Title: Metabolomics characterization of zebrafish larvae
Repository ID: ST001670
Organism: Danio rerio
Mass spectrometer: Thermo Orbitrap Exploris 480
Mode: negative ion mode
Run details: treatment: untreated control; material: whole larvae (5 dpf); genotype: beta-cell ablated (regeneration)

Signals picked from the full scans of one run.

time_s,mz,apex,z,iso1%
649,345.009,6.5e4,-,-
649,129.019,6.1e4,-,-
651,140.986,3.4e5,-,-
651,115.040,1.5e5,-,-
651,255.107,8.8e4,-,-
651,505.988,7.6e4,-,-
651,94.981,2.4e5,-,-
651,232.925,2.2e5,-,-
652,119.035,5.7e5,-,-
653,78.959,7.3e4,-,-
653,71.014,6.3e4,-,-
653,232.979,3.0e5,-,-
653,101.024,1.8e5,-,-
653,129.056,8.5e4,-,-
653,251.059,5.9e4,-,-
656,250.982,9.5e4,-,-
657,103.043,6.0e4,-,-
660,166.984,2.1e5,-,-
660,94.981,2.7e5,-,-
661,89.024,1.8e5,-,-
661,117.046,1.2e5,-,-
662,85.004,5.8e5,-,-
662,112.986,4.3e5,-,-
662,121.029,3.7e5,-,-
663,102.020,9.1e4,-,-
663,286.912,7.1e4,-,-
663,226.996,6.6e4,-,-
666,120.032,1.8e5,-,-
669,135.045,7.3e4,-,-
670,120.032,2.1e5,-,-
670,273.883,1.4e5,-,-
671,272.883,6.6e5,-,-
671,185.028,4.4e5,1,10
671,210.932,1.3e5,-,-
673,208.935,2.8e5,-,-
673,119.035,6.1e5,-,-
673,178.973,8.3e4,-,-
673,123.902,6.4e4,-,-
675,97.041,8.4e4,-,-
676,87.009,1.0e5,-,-
676,96.970,6.2e5,-,-
676,105.019,1.3e5,-,-
677,104.043,2.0e5,-,-
678,112.052,1.3e5,-,-
678,143.071,6.3e4,-,-
681,269.212,6.0e4,-,-
682,134.047,1.2e5,-,-
684,130.087,5.7e4,-,-
686,350.861,8.4e4,-,-
687,85.004,6.5e5,1,3
690,150.042,6.1e4,-,-
692,85.004,5.2e5,-,-
692,120.032,2.1e5,-,-
692,161.046,1.1e5,-,-
694,103.042,7.2e4,-,-
694,114.934,5.9e4,-,-
695,182.989,1.3e5,-,-
695,279.039,6.9e4,-,-
695,124.002,2.3e5,-,-
695,227.202,6.8e4,-,-
695,328.045,5.9e4,-,-
697,111.020,6.8e4,-,-
703,85.005,5.4e5,-,-
703,89.024,1.5e5,-,-
704,120.032,2.0e5,-,-
704,85.004,6.3e5,-,-
704,244.985,5.8e4,-,-
705,157.123,7.9e4,-,-
706,103.042,7.5e4,-,-
706,74.025,7.5e4,-,-
710,101.024,1.6e5,-,-
710,283.264,1.3e5,1,22
712,104.043,2.1e5,-,-
713,112.986,4.0e5,-,-
713,94.981,1.9e5,-,-
714,134.895,7.9e4,-,-
717,274.880,8.5e4,-,-
718,117.929,1.3e5,-,-
718,237.952,1.2e5,-,-
721,202.066,5.7e4,-,-
723,112.986,3.5e5,-,-
724,85.004,6.3e5,-,-
725,124.002,2.3e5,-,-
726,89.024,1.8e5,-,-
726,98.972,1.0e5,-,-
726,97.041,7.8e4,-,-
727,112.986,3.3e5,-,-
728,105.019,1.4e5,-,-
731,101.024,1.8e5,-,-
731,223.020,9.9e4,-,-
731,305.023,6.6e4,-,-
732,143.916,3.0e5,-,-
732,142.020,8.0e4,-,-
732,96.970,5.6e5,-,-
735,120.032,2.0e5,-,-
736,127.001,6.0e5,-,-
736,104.043,2.5e5,-,-
737,112.986,3.7e5,-,-
738,157.087,9.9e4,-,-
738,101.024,1.7e5,-,-
739,185.043,7.8e4,-,-
740,202.091,5.7e4,-,-
741,120.032,2.6e5,-,-
741,176.936,2.0e5,-,-
742,117.046,1.1e5,-,-
743,215.960,6.9e4,-,-
749,316.847,7.3e4,-,-
751,164.895,2.0e5,-,-
751,103.015,7.8e4,-,-
751,218.006,6.4e4,-,-
751,174.992,5.7e4,-,-
753,118.016,5.6e4,-,-
755,162.893,5.1e5,-,-
755,160.893,3.5e5,-,-
755,159.894,3.1e5,-,-
755,161.894,2.1e5,-,-
755,204.904,6.3e4,-,-
756,236.870,4.9e5,-,-
756,85.004,3.9e5,-,-
756,156.895,2.9e5,-,-
756,255.233,2.3e5,-,-
756,158.893,1.8e5,-,-
756,115.040,1.5e5,1,10
756,117.929,1.1e5,-,-
756,318.848,8.8e4,-,-
756,129.056,8.5e4,-,-
756,162.982,8.2e4,-,-
756,234.976,5.7e4,-,-
759,103.043,5.9e4,-,-
759,202.091,5.7e4,-,-
761,315.849,6.2e4,-,-
765,169.995,1.6e5,-,-
766,171.103,1.1e5,-,-
767,242.873,4.9e5,-,-
767,96.970,4.1e5,-,-
767,143.916,3.4e5,-,-
767,232.975,8.2e4,-,-
767,144.916,5.8e4,-,-
767,274.891,5.7e4,-,-
767,184.010,6.6e5,-,-
767,239.871,5.4e5,-,-
767,202.987,2.9e5,-,-
767,273.891,2.3e5,-,-
767,185.963,1.8e5,-,-
767,93.021,1.2e5,-,-
767,241.870,7.0e4,-,-
768,202.066,5.9e4,-,-
768,255.881,5.7e4,-,-
770,91.004,1.6e5,-,-
770,105.019,1.5e5,-,-
771,195.906,5.5e5,1,8
771,210.901,7.9e4,-,-
772,85.004,2.4e5,-,-
772,185.011,7.1e4,-,-
772,134.895,6.6e4,-,-
773,283.029,9.0e4,-,-
774,186.008,9.8e4,-,-
775,85.004,2.2e5,-,-
775,112.986,3.1e5,-,-
775,315.938,7.9e4,-,-
776,196.903,2.0e5,-,-
776,192.911,1.8e5,-,-
776,236.992,1.3e5,-,-
776,172.994,8.6e4,1,15
776,174.934,5.9e4,-,-
777,187.010,5.7e5,1,12
777,158.939,3.3e5,-,-
778,127.001,4.9e5,-,-
786,93.021,9.7e4,-,-
790,93.021,1.2e5,-,-
791,126.965,2.5e5,-,-
791,120.032,2.3e5,-,-
794,120.032,1.7e5,-,-
799,120.032,1.8e5,-,-
800,93.021,6.2e4,-,-
808,126.965,2.9e5,-,-
816,126.965,3.1e5,-,-
816,120.032,2.1e5,-,-
816,93.021,1.0e5,-,-
821,126.965,3.0e5,-,-
828,93.021,6.0e4,-,-
830,126.965,3.7e5,-,-
831,147.959,1.4e5,-,-
831,93.021,6.8e4,-,-
846,126.965,3.6e5,-,-
846,93.021,6.6e4,-,-
851,126.965,4.0e5,-,-
851,147.959,1.5e5,-,-
851,93.021,8.5e4,-,-
851,135.042,6.6e4,-,-
856,126.965,3.5e5,-,-
856,120.032,2.6e5,-,-
856,93.021,8.3e4,-,-
856,80.002,7.6e4,-,-
861,93.021,7.5e4,-,-
868,126.965,3.3e5,-,-
871,93.021,7.1e4,-,-
871,80.002,5.9e4,-,-
876,126.965,3.5e5,-,-
881,93.021,7.5e4,-,-
889,93.021,5.9e4,-,-
891,126.965,3.5e5,-,-
893,93.021,5.8e4,-,-
896,126.965,3.4e5,-,-
906,126.965,4.1e5,-,-
906,120.032,2.5e5,-,-
906,93.021,7.3e4,-,-
913,93.021,7.2e4,-,-
916,126.965,3.1e5,-,-
922,93.021,7.0e4,-,-
926,126.965,3.8e5,-,-
934,120.032,1.7e5,-,-
946,126.965,4.4e5,-,-
946,147.959,1.5e5,-,-
946,93.021,9.3e4,-,-
946,80.002,6.1e4,-,-
951,120.032,2.2e5,-,-
951,93.021,7.6e4,-,-
956,120.032,2.6e5,-,-
956,93.021,9.7e4,-,-
956,80.002,5.8e4,-,-
961,126.965,2.9e5,-,-
961,120.032,1.8e5,-,-
966,126.965,3.2e5,-,-
966,120.032,2.1e5,-,-
966,93.021,1.1e5,-,-
966,147.959,1.1e5,-,-
977,126.965,2.4e5,-,-
985,126.965,2.1e5,-,-
986,120.032,1.7e5,-,-
991,120.032,1.6e5,-,-
1001,93.021,9.1e4,-,-
1006,120.032,1.9e5,-,-
1006,126.965,1.8e5,-,-
1011,93.021,8.1e4,-,-
1016,80.002,5.9e4,-,-
